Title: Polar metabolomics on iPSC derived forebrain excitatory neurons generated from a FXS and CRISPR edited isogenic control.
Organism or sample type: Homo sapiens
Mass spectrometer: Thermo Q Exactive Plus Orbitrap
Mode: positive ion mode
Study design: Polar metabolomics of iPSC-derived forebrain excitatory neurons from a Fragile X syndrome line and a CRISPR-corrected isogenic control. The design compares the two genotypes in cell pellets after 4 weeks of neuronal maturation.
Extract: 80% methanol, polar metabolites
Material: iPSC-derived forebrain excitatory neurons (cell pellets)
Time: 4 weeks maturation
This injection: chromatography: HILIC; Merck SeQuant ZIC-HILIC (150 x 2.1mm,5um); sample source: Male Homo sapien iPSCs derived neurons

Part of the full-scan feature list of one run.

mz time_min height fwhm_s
158.118 0.05 3.6e5 86
140.082 0.07 3.8e5 111
136.087 0.07 3.8e5 60
177.139 0.12 2.5e4 9
120.056 0.15 8.1e4 109
174.103 0.15 2.9e4 9
261.131 0.20 3.4e4 19
155.057 0.20 3.0e4 17
126.111 0.20 2.8e4 19
164.118 0.20 2.7e4 22
118.092 0.22 3.6e4 19
152.093 0.22 3.0e4 17
141.983 0.22 2.9e4 7
209.165 0.22 2.6e4 7
197.092 0.24 3.6e4 25
141.085 0.24 3.2e4 29
278.248 0.24 3.1e4 10
149.074 0.24 2.6e4 10
118.082 0.27 9.8e4 22
212.103 0.27 8.7e4 31
168.062 0.27 4.0e4 6
126.075 0.27 2.9e4 23
201.114 0.27 2.8e4 10
134.118 0.29 3.3e4 12
190.098 0.29 3.1e4 23
73.085 0.29 3.0e4 17
238.200 0.32 3.1e4 10
179.082 0.34 3.3e4 17
128.144 0.34 2.7e4 26
116.090 0.34 2.4e4 15
140.093 0.37 3.9e4 16
131.061 0.37 3.8e4 35
240.171 0.39 3.0e4 20
186.113 0.41 4.1e4 34
188.130 0.41 3.4e4 9
180.129 0.41 3.2e4 17
228.007 0.44 3.5e4 22
196.080 0.46 3.5e4 25
147.081 0.46 3.5e4 13
193.123 0.46 2.9e4 12
